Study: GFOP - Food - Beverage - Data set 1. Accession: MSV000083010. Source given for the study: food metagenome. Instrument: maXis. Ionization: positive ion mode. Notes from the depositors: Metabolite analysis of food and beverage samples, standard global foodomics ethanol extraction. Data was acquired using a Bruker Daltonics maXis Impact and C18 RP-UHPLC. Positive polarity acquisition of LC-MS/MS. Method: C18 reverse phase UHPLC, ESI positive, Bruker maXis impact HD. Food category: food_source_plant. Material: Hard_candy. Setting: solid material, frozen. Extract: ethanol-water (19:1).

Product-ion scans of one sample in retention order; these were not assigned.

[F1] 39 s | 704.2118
<pre>
(85.0289 | 2)
(127.0388 | 5)
(145.0500 | 12)
(163.0606 | 10)
(180.0891 | 3)
(185.0435 | 6)
(200.0457 | 2)
(203.0513 | 7)
(272.0607 | 3)
(281.0719 | 9)
(289.0903 | 2)
(325.1143 | 3)
(360.1492 | 2)
(362.0956 | 7)
(365.1057 | 100)
(366.1088 | 9)
(367.1141 | 1)
(441.0848 | 1)
</pre>

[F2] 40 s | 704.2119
<pre>
(85.0272 | 2)
(127.0385 | 5)
(145.0496 | 12)
(146.0496 | 2)
(163.0582 | 11)
(180.0877 | 2)
(185.0410 | 3)
(191.0402 | 2)
(200.0465 | 3)
(203.0521 | 9)
(272.0658 | 5)
(281.0709 | 10)
(282.0683 | 2)
(325.1139 | 3)
(360.1510 | 3)
(362.0978 | 8)
(365.1055 | 100)
(366.1124 | 9)
</pre>

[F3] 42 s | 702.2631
<pre>
(85.0288 | 5)
(127.0397 | 14)
(145.0489 | 26)
(163.0610 | 30)
(180.0868 | 5)
(191.0361 | 6)
(200.0450 | 9)
(203.0517 | 10)
(272.0651 | 9)
(281.0713 | 24)
(289.0933 | 4)
(325.1147 | 6)
(360.1480 | 4)
(362.0982 | 22)
(365.1057 | 100)
(366.1120 | 4)
(399.0824 | 4)
(441.0971 | 5)
</pre>

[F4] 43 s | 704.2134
<pre>
(85.0293 | 2)
(127.0377 | 4)
(145.0498 | 11)
(146.0536 | 1)
(163.0595 | 12)
(180.0884 | 3)
(185.0408 | 4)
(191.0417 | 2)
(200.0458 | 5)
(203.0519 | 9)
(272.0609 | 3)
(281.0695 | 9)
(325.1127 | 3)
(362.0988 | 11)
(365.1063 | 100)
(366.1086 | 8)
(441.1006 | 1)
</pre>

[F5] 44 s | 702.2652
<pre>
(85.0290 | 3)
(127.0386 | 9)
(145.0496 | 34)
(163.0596 | 35)
(164.0620 | 5)
(180.0868 | 4)
(185.0411 | 4)
(191.0379 | 4)
(200.0497 | 4)
(203.0530 | 8)
(272.0689 | 4)
(281.0714 | 37)
(325.1149 | 8)
(360.1513 | 5)
(362.0969 | 21)
(365.1046 | 100)
</pre>

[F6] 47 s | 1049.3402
<pre>
(145.0491 | 2)
(163.0611 | 3)
(164.0632 | 2)
(180.0862 | 1)
(203.0482 | 1)
(272.0647 | 2)
(281.0698 | 3)
(325.1118 | 4)
(326.1158 | 2)
(362.0971 | 14)
(365.0417 | 3)
(365.1056 | 100)
(366.1090 | 12)
(367.1157 | 2)
(443.1050 | 1)
(533.1537 | 3)
(533.6578 | 2)
</pre>

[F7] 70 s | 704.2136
<pre>
(97.0293 | 2)
(127.0366 | 4)
(145.0488 | 9)
(163.0612 | 9)
(180.0917 | 3)
(185.0415 | 4)
(200.0434 | 3)
(203.0311 | 2)
(203.0528 | 5)
(272.0682 | 6)
(281.0698 | 14)
(325.1143 | 5)
(362.0946 | 10)
(365.1060 | 100)
(366.1090 | 15)
(367.1028 | 2)
</pre>

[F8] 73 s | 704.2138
<pre>
(127.0384 | 5)
(145.0494 | 12)
(163.0610 | 16)
(180.0885 | 4)
(185.0401 | 7)
(191.0379 | 2)
(198.0998 | 2)
(200.0443 | 7)
(203.0515 | 8)
(272.0637 | 3)
(281.0696 | 12)
(325.1103 | 4)
(360.1473 | 2)
(362.0963 | 12)
(363.1053 | 2)
(365.1057 | 100)
(366.1070 | 8)
(367.1112 | 4)
</pre>

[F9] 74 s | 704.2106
<pre>
(127.0381 | 4)
(145.0498 | 11)
(163.0597 | 16)
(164.0663 | 2)
(180.0858 | 2)
(185.0439 | 4)
(191.0379 | 3)
(203.0515 | 7)
(272.0627 | 4)
(281.0729 | 6)
(307.0575 | 2)
(325.1184 | 3)
(360.1519 | 2)
(362.0978 | 10)
(365.1056 | 100)
(366.1080 | 11)
(367.1113 | 2)
</pre>

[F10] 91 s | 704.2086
<pre>
(85.0293 | 4)
(127.0371 | 9)
(145.0479 | 10)
(163.0599 | 14)
(185.0432 | 6)
(203.0502 | 6)
(272.0655 | 4)
(281.0715 | 12)
(325.1191 | 3)
(362.0984 | 8)
(365.0504 | 3)
(365.1065 | 100)
(366.1076 | 10)
</pre>

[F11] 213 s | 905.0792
<pre>
(136.0759 | 1)
(152.0713 | 3)
(200.0374 | 3)
(216.0324 | 17)
(217.0401 | 76)
(218.0435 | 9)
(219.0382 | 3)
(236.0009 | 12)
(237.0037 | 2)
(372.0776 | 2)
(373.0823 | 2)
(421.0168 | 1)
(436.0403 | 5)
(437.0436 | 1)
(453.0424 | 100)
(454.0465 | 26)
(455.0412 | 12)
(456.0450 | 2)
</pre>

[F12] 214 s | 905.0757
<pre>
(152.0706 | 4)
(200.0382 | 4)
(216.0321 | 14)
(217.0401 | 74)
(218.0432 | 7)
(219.0382 | 4)
(236.0010 | 11)
(371.0697 | 2)
(372.0799 | 2)
(373.0814 | 2)
(421.0205 | 1)
(436.0400 | 4)
(453.0423 | 100)
(454.0447 | 24)
(455.0415 | 10)
(456.0424 | 3)
</pre>

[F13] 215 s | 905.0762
<pre>
(152.0700 | 4)
(200.0369 | 5)
(216.0327 | 18)
(217.0405 | 86)
(218.0433 | 9)
(219.0358 | 3)
(236.0015 | 13)
(237.0045 | 2)
(371.0699 | 2)
(372.0753 | 2)
(373.0861 | 2)
(421.0169 | 1)
(436.0413 | 5)
(453.0430 | 100)
(454.0450 | 25)
(455.0418 | 12)
(456.0454 | 2)
</pre>

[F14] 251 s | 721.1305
<pre>
(278.0464 | 3)
(306.0718 | 2)
(430.0439 | 8)
(721.1340 | 100)
</pre>

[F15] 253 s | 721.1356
<pre>
(430.0408 | 11)
(458.0683 | 3)
(721.1353 | 100)
</pre>

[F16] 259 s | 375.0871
<pre>
(79.0555 | 2)
(107.0473 | 4)
(120.0465 | 2)
(136.0754 | 13)
(171.0111 | 100)
(172.0163 | 9)
(173.0072 | 3)
(208.1120 | 3)
(272.0352 | 15)
(273.0429 | 2)
(284.1441 | 5)
(285.1442 | 3)
(288.0694 | 7)
(306.0822 | 6)
(313.1667 | 3)
(327.1859 | 6)
(328.1921 | 4)
(329.1985 | 2)
</pre>

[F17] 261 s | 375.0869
<pre>
(79.0549 | 2)
(107.0486 | 3)
(120.0438 | 1)
(136.0747 | 7)
(171.0108 | 100)
(172.0155 | 10)
(173.0091 | 3)
(236.1087 | 3)
(272.0380 | 14)
(273.0393 | 3)
(284.1432 | 4)
(288.0674 | 7)
(306.0829 | 6)
(311.1515 | 2)
(312.1593 | 1)
(313.1687 | 3)
(327.1857 | 3)
(328.1936 | 5)
</pre>

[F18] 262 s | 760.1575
<pre>
(306.0804 | 2)
(431.1398 | 1)
(458.0720 | 5)
(460.0708 | 1)
(498.1978 | 1)
(579.1595 | 2)
(601.1475 | 2)
(691.1925 | 1)
(749.1654 | 100)
(750.1685 | 42)
(751.1672 | 23)
(752.1660 | 7)
(753.1633 | 1)
</pre>

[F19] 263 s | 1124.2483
<pre>
(311.0808 | 3)
(749.1656 | 100)
(750.1674 | 48)
(751.1647 | 23)
(752.1667 | 7)
(753.1683 | 3)
(771.1503 | 2)
(772.1489 | 1)
(805.1256 | 2)
</pre>

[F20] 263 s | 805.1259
<pre>
(633.0994 | 5)
(634.1216 | 4)
(649.0795 | 5)
(707.1560 | 6)
(749.1603 | 45)
(750.1824 | 9)
(751.1520 | 4)
(771.1486 | 15)
(772.1497 | 12)
(773.1224 | 6)
(787.1122 | 49)
(788.1169 | 16)
(789.1078 | 10)
(793.1263 | 10)
(802.0769 | 7)
(803.0875 | 39)
(805.1242 | 100)
</pre>

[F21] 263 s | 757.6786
<pre>
(192.9899 | 1)
(306.0771 | 2)
(407.1422 | 1)
(458.0728 | 5)
(460.0714 | 1)
(480.0562 | 1)
(498.1978 | 3)
(563.1330 | 2)
(579.1603 | 2)
(691.1891 | 1)
(749.0212 | 1)
(749.1649 | 100)
(750.1700 | 46)
(751.1646 | 21)
(752.1694 | 7)
(753.1671 | 2)
(754.1671 | 5)
(755.1720 | 2)
</pre>

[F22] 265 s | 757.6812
<pre>
(306.0812 | 2)
(458.0686 | 3)
(498.1956 | 2)
(579.1567 | 2)
(749.1661 | 100)
(750.1697 | 37)
(751.0950 | 2)
(751.1641 | 16)
(752.1648 | 6)
(753.1742 | 2)
(754.1648 | 5)
(755.1642 | 3)
</pre>

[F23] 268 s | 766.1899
<pre>
(365.1108 | 3)
(458.0721 | 5)
(480.0662 | 3)
(601.1458 | 5)
(691.2009 | 3)
(749.0596 | 2)
(749.1667 | 100)
(750.1691 | 45)
(751.1659 | 26)
(752.1663 | 5)
</pre>

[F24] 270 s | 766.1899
<pre>
(365.1016 | 8)
(366.1108 | 3)
(601.1413 | 4)
(749.1656 | 100)
(750.1666 | 44)
(751.1609 | 21)
(752.1660 | 6)
</pre>

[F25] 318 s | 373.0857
<pre>
(128.0496 | 33)
(129.0529 | 4)
(135.0700 | 3)
(136.0746 | 2)
(146.0614 | 4)
(156.0450 | 37)
(157.0455 | 4)
(158.0594 | 6)
(202.0168 | 70)
(203.0210 | 8)
(204.0087 | 3)
(216.0299 | 4)
(217.0406 | 100)
(218.0424 | 8)
(219.0360 | 4)
(277.0998 | 3)
(341.0583 | 2)
(356.0821 | 7)
</pre>

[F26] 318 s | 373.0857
<pre>
(107.0724 | 5)
(128.0491 | 20)
(129.0518 | 5)
(135.0673 | 4)
(146.0565 | 3)
(156.0446 | 34)
(157.0498 | 3)
(158.0602 | 4)
(174.0565 | 4)
(202.0168 | 87)
(203.0203 | 9)
(204.0121 | 3)
(216.0332 | 4)
(217.0400 | 100)
(218.0434 | 8)
(219.0411 | 4)
(341.0569 | 4)
(356.0824 | 5)
</pre>

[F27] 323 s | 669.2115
<pre>
(145.0491 | 17)
(163.0598 | 6)
(191.0338 | 3)
(365.1097 | 6)
(378.1179 | 4)
(458.0717 | 4)
(622.0279 | 46)
(623.0538 | 7)
(669.2084 | 100)
</pre>

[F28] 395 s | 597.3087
<pre>
(95.0907 | 2)
(98.9846 | 3)
(109.0998 | 3)
(119.0840 | 2)
(121.1023 | 2)
(133.1019 | 2)
(155.0106 | 16)
(163.1483 | 2)
(261.0345 | 8)
(263.2353 | 6)
(317.0651 | 2)
(321.0479 | 2)
(335.0749 | 4)
(337.2748 | 100)
(338.2784 | 21)
(339.2799 | 3)
(353.0937 | 3)
(417.0482 | 3)
</pre>

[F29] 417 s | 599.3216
<pre>
(123.1165 | 3)
(155.0100 | 11)
(173.0231 | 4)
(243.0170 | 3)
(261.0297 | 8)
(265.2512 | 5)
(279.0377 | 4)
(335.0680 | 3)
(339.2894 | 100)
(340.2933 | 23)
(365.1062 | 9)
(417.0464 | 4)
(427.3024 | 3)
</pre>

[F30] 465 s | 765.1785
<pre>
(365.1051 | 100)
(366.1089 | 13)
(423.0626 | 13)
(425.0572 | 3)
</pre>

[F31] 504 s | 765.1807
<pre>
(365.1054 | 100)
(366.1088 | 15)
(367.1084 | 4)
(423.0640 | 15)
(424.0655 | 3)
(425.0624 | 4)
(527.1542 | 3)
</pre>

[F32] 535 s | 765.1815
<pre>
(365.0498 | 2)
(365.1054 | 100)
(366.1104 | 17)
(367.1089 | 3)
(423.0612 | 11)
(425.0652 | 7)
</pre>

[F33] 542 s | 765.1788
<pre>
(184.0687 | 2)
(203.0460 | 2)
(365.1050 | 100)
(366.1092 | 11)
(367.1206 | 2)
(423.0663 | 12)
(425.0663 | 3)
</pre>

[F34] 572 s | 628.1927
<pre>
(223.0636 | 53)
(224.0653 | 13)
(225.0453 | 19)
(266.9980 | 11)
(281.0509 | 12)
(285.0090 | 34)
(286.0097 | 9)
(297.0808 | 7)
(299.0627 | 39)
(300.0620 | 12)
(301.0594 | 9)
(341.0168 | 8)
(355.0709 | 100)
(356.0709 | 27)
(357.0671 | 16)
(359.0287 | 22)
(371.1004 | 22)
(429.0900 | 9)
</pre>

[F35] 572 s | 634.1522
<pre>
(149.0444 | 4)
(223.0633 | 9)
(224.0639 | 6)
(225.0587 | 10)
(226.0618 | 4)
(227.0444 | 5)
(283.0486 | 4)
(287.0088 | 4)
(300.0641 | 6)
(301.0583 | 7)
(355.0737 | 6)
(356.0703 | 13)
(357.0713 | 22)
(358.0713 | 8)
(359.0689 | 6)
(362.0289 | 8)
(365.1060 | 13)
(634.1523 | 100)
</pre>

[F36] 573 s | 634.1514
<pre>
(356.0677 | 15)
(357.0675 | 16)
(359.0703 | 12)
(365.1066 | 57)
(634.1489 | 100)
</pre>

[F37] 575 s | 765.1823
<pre>
(184.0721 | 2)
(203.0496 | 2)
(365.1062 | 100)
(366.1085 | 12)
(367.1115 | 3)
(423.0652 | 15)
(425.0609 | 4)
</pre>

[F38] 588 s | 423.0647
<pre>
(185.0419 | 8)
(203.0521 | 43)
(204.0581 | 6)
(365.1057 | 100)
(366.1078 | 16)
(421.2356 | 5)
</pre>

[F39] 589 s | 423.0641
<pre>
(185.0436 | 22)
(203.0522 | 68)
(204.0542 | 5)
(365.1063 | 100)
(366.1070 | 17)
(421.1995 | 5)
</pre>

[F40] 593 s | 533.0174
<pre>
(185.0428 | 12)
(195.0866 | 4)
(203.0527 | 29)
(365.1056 | 100)
(366.1075 | 21)
</pre>

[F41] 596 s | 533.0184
<pre>
(185.0414 | 10)
(195.0856 | 4)
(203.0514 | 30)
(365.1056 | 100)
(366.1087 | 18)
</pre>

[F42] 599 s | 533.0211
<pre>
(185.0432 | 11)
(195.0894 | 2)
(203.0536 | 21)
(204.0562 | 3)
(365.1055 | 100)
(366.1098 | 14)
(367.1144 | 4)
(531.3774 | 2)
</pre>

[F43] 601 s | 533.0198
<pre>
(185.0421 | 8)
(195.0890 | 5)
(203.0524 | 34)
(365.1061 | 100)
(366.1065 | 13)
(367.1111 | 6)
</pre>

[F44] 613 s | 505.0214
<pre>
(85.0284 | 7)
(145.0485 | 5)
(185.0406 | 20)
(203.0520 | 38)
(204.0584 | 6)
(365.1079 | 100)
(366.1083 | 13)
(367.1071 | 6)
</pre>

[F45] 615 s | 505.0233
<pre>
(185.0429 | 20)
(203.0518 | 53)
(365.1063 | 100)
(366.1098 | 19)
(503.2873 | 5)
</pre>

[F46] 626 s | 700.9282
<pre>
(97.0999 | 3)
(127.0410 | 3)
(163.0597 | 6)
(185.0421 | 5)
(203.0534 | 13)
(365.1065 | 100)
(366.1100 | 21)
(367.1100 | 4)
(599.5070 | 4)
(603.5320 | 4)
(604.5297 | 3)
</pre>

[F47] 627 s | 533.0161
<pre>
(185.0416 | 13)
(195.0818 | 1)
(203.0525 | 32)
(204.0588 | 2)
(365.1056 | 100)
(366.1089 | 12)
(367.1084 | 4)
(531.3883 | 2)
</pre>

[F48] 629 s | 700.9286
<pre>
(127.0371 | 2)
(145.0484 | 4)
(163.0592 | 7)
(185.0441 | 8)
(203.0541 | 15)
(365.1055 | 100)
(366.1082 | 18)
(367.1174 | 4)
(600.4941 | 2)
(601.5109 | 4)
(603.5392 | 5)
</pre>

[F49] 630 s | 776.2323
<pre>
(167.0550 | 11)
(223.0633 | 40)
(281.0517 | 16)
(285.0104 | 25)
(299.0630 | 66)
(300.0637 | 15)
(341.0166 | 13)
(355.0700 | 100)
(356.0708 | 36)
(357.0660 | 25)
(359.0266 | 41)
(360.0309 | 14)
(365.1062 | 45)
(371.1024 | 37)
(372.1057 | 10)
(373.0919 | 11)
(429.0912 | 27)
(430.0899 | 14)
</pre>

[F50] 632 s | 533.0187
<pre>
(185.0425 | 9)
(203.0534 | 25)
(204.0581 | 2)
(282.2743 | 2)
(365.1053 | 100)
(366.1108 | 16)
(367.1155 | 3)
(531.3891 | 2)
</pre>

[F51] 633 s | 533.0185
<pre>
(185.0414 | 12)
(195.0880 | 2)
(203.0124 | 2)
(203.0536 | 24)
(204.0590 | 2)
(365.1053 | 100)
(366.1091 | 14)
(367.1068 | 2)
(531.3941 | 2)
</pre>

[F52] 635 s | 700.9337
<pre>
(145.0497 | 3)
(163.0589 | 2)
(185.0453 | 5)
(203.0520 | 15)
(365.1060 | 100)
(366.1086 | 20)
(367.1050 | 3)
(599.5077 | 2)
(601.5083 | 3)
(603.5286 | 5)
</pre>

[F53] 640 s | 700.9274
<pre>
(145.0499 | 5)
(185.0428 | 6)
(203.0542 | 14)
(365.1052 | 100)
(366.0438 | 2)
(366.1045 | 13)
(599.4937 | 2)
(601.5256 | 2)
(603.5311 | 3)
</pre>

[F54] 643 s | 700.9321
<pre>
(145.0503 | 5)
(163.0612 | 3)
(185.0429 | 9)
(203.0529 | 14)
(204.0616 | 2)
(365.1056 | 100)
(366.1093 | 14)
(367.1097 | 2)
(577.5186 | 2)
(601.5245 | 2)
(603.5314 | 3)
(604.5373 | 2)
(698.4738 | 3)
</pre>

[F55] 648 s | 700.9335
<pre>
(127.0417 | 3)
(145.0480 | 2)
(163.0561 | 2)
(185.0415 | 7)
(190.9053 | 2)
(203.0523 | 15)
(365.1053 | 100)
(366.1085 | 13)
(367.1064 | 5)
(603.5195 | 2)
(698.4929 | 5)
(698.9855 | 3)
</pre>

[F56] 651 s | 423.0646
<pre>
(185.0432 | 21)
(203.0533 | 66)
(321.1467 | 4)
(365.1058 | 100)
(366.1075 | 15)
(367.1102 | 5)
(421.2349 | 7)
</pre>

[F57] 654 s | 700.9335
<pre>
(127.0406 | 3)
(145.0495 | 3)
(163.0580 | 2)
(185.0406 | 7)
(203.0519 | 17)
(204.0555 | 2)
(365.1050 | 100)
(366.1089 | 15)
(367.1118 | 4)
(699.4116 | 3)
</pre>

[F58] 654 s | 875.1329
<pre>
(185.0421 | 3)
(203.0536 | 1)
(365.1055 | 100)
(366.0649 | 1)
(366.1086 | 14)
(367.1097 | 3)
(872.4750 | 2)
(872.5787 | 36)
(873.0762 | 39)
(873.5793 | 19)
</pre>

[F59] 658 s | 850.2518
<pre>
(223.0644 | 27)
(225.0458 | 13)
(281.0527 | 12)
(285.0114 | 17)
(297.0795 | 11)
(299.0633 | 38)
(355.0706 | 100)
(356.0717 | 27)
(357.0695 | 14)
(359.0284 | 39)
(360.0243 | 9)
(365.1048 | 80)
(366.1106 | 12)
(371.1032 | 35)
(372.1002 | 14)
(429.0875 | 29)
(430.0890 | 11)
(445.1132 | 10)
</pre>

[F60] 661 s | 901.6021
<pre>
(87.0433 | 3)
(203.0527 | 4)
(206.1423 | 3)
(365.1033 | 42)
(366.1075 | 6)
(367.1107 | 3)
(533.3315 | 3)
(591.3723 | 5)
(649.4214 | 5)
(707.4465 | 4)
(765.5008 | 7)
(823.5269 | 3)
(899.1127 | 4)
(899.6042 | 3)
(899.7627 | 3)
(901.5975 | 100)
</pre>

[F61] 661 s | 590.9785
<pre>
(185.0430 | 9)
(203.0523 | 19)
(365.0410 | 3)
(365.1051 | 100)
(366.1082 | 13)
(459.7809 | 3)
(587.5482 | 3)
(589.4277 | 4)
</pre>

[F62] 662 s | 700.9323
<pre>
(145.0512 | 2)
(163.0656 | 2)
(185.0406 | 6)
(203.0542 | 19)
(359.1339 | 2)
(365.0589 | 3)
(365.1067 | 100)
(366.1092 | 11)
(367.1087 | 3)
(698.4573 | 2)
</pre>

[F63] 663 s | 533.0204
<pre>
(185.0425 | 11)
(203.0531 | 25)
(204.0549 | 2)
(336.8019 | 1)
(363.7942 | 1)
(365.1053 | 100)
(366.1099 | 15)
(367.1132 | 4)
(381.8002 | 1)
(531.3604 | 1)
(531.3978 | 2)
</pre>

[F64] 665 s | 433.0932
<pre>
(185.0437 | 18)
(203.0518 | 58)
(204.0539 | 7)
(267.0469 | 9)
(279.0026 | 5)
(365.1052 | 100)
(366.1097 | 8)
(431.2597 | 4)
(431.3359 | 5)
</pre>

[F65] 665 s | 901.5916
<pre>
(87.0462 | 3)
(200.1220 | 3)
(365.1055 | 40)
(366.1113 | 3)
(457.2856 | 3)
(533.3264 | 4)
(591.3732 | 5)
(649.4050 | 4)
(707.4516 | 4)
(765.4846 | 3)
(823.5438 | 3)
(898.7599 | 3)
(899.1013 | 3)
(899.7566 | 3)
(901.5981 | 100)
</pre>

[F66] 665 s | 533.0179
<pre>
(185.0427 | 9)
(186.0472 | 2)
(203.0527 | 27)
(204.0556 | 3)
(365.1058 | 100)
(366.1085 | 18)
(367.1151 | 4)
(531.3922 | 2)
(531.4796 | 2)
</pre>

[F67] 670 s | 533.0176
<pre>
(185.0428 | 14)
(203.0519 | 28)
(221.0749 | 1)
(365.1048 | 100)
(366.1081 | 15)
(367.1125 | 6)
(381.7985 | 2)
(408.7836 | 2)
(426.8036 | 2)
(531.3858 | 4)
(531.4863 | 28)
</pre>

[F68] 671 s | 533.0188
<pre>
(185.0418 | 10)
(203.0522 | 24)
(204.0540 | 1)
(318.7962 | 2)
(365.1052 | 100)
(366.1073 | 13)
(367.1092 | 2)
(531.3886 | 2)
(531.4886 | 13)
</pre>

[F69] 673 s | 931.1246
<pre>
(87.0426 | 2)
(99.0812 | 2)
(200.1201 | 3)
(365.0685 | 4)
(365.1069 | 65)
(366.1095 | 9)
(417.2413 | 3)
(423.0656 | 5)
(475.2866 | 6)
(527.1526 | 4)
(533.3359 | 4)
(650.4126 | 3)
(707.4520 | 2)
(765.5065 | 3)
(823.5494 | 2)
(881.5818 | 2)
(928.6440 | 4)
(931.1176 | 100)
</pre>

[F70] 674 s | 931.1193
<pre>
(87.0447 | 3)
(157.1210 | 4)
(365.1058 | 60)
(366.1107 | 6)
(417.2445 | 4)
(423.0613 | 3)
(475.2914 | 3)
(527.1564 | 5)
(533.3255 | 6)
(591.3712 | 4)
(592.3785 | 2)
(649.4176 | 5)
(707.4615 | 4)
(765.5025 | 5)
(908.1227 | 3)
(928.1453 | 2)
(928.6386 | 3)
(931.1201 | 100)
</pre>

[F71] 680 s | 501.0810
<pre>
(185.0426 | 8)
(203.0522 | 42)
(365.1065 | 100)
(366.1111 | 14)
</pre>

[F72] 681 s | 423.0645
<pre>
(146.9811 | 5)
(185.0422 | 25)
(203.0526 | 50)
(204.0567 | 2)
(321.1490 | 4)
(365.1060 | 100)
(366.1079 | 16)
(421.2222 | 4)
</pre>

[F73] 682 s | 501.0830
<pre>
(185.0405 | 18)
(203.0530 | 36)
(204.0566 | 6)
(365.1061 | 100)
(366.1104 | 16)
(367.1067 | 5)
</pre>

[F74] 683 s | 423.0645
<pre>
(146.9811 | 3)
(185.0434 | 16)
(186.0406 | 3)
(203.0524 | 55)
(221.0532 | 3)
(321.1464 | 6)
(365.1058 | 100)
(366.1116 | 10)
(421.2364 | 9)
</pre>
